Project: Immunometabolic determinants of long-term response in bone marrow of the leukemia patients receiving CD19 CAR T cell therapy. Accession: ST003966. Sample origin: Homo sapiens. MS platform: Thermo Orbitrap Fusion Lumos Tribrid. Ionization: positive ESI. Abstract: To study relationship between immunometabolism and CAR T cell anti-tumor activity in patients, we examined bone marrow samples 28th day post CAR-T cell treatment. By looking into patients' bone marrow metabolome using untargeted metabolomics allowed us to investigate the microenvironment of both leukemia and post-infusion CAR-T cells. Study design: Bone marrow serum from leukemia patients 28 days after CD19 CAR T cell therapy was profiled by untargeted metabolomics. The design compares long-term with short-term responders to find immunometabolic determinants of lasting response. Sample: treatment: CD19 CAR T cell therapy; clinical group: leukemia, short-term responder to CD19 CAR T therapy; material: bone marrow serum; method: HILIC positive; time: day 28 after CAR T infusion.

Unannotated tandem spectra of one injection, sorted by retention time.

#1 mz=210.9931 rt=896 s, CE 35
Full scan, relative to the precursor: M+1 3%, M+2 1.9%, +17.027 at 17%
high [30-100%] at m/z 43.0177, 55.0540, 67.0539, 69.0697, 81.0695, 95.0852, 117.1577, 164.1127, 192.0720.

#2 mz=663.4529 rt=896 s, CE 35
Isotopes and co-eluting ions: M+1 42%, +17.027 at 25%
high [30-100%] at m/z 327.0778, 383.1401, 439.2027, 495.2652, 551.3279, 607.3901.
mid [10-30%] at m/z 663.4525.
low [0-10%] at m/z 147.1164, 251.0466, 495.2231.

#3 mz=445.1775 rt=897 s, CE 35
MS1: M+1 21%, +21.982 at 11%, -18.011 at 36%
high [30-100%] at m/z 201.0461, 219.0568, 245.0724.
mid [10-30%] at m/z 291.0781, 445.1774.
low [0-10%] at m/z 59.0602, 60.0555, 83.0854, 135.0437, 273.0677.

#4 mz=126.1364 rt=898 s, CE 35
high [30-100%] at m/z 41.0384, 42.0337, 57.0697, 58.0730, 62.0884, 69.0444, 110.0789, 111.0870.
mid [10-30%] at m/z 57.0743, 70.0479.

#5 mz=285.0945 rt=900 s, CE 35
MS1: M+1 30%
high [30-100%] at m/z 112.0945, 241.1038, 253.0671, 268.0908, 285.0937.

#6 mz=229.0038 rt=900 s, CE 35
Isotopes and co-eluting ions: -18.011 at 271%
high [30-100%] at m/z 44.9191, 52.9667, 55.0541, 81.0695, 95.0852, 167.8602, 226.1632.
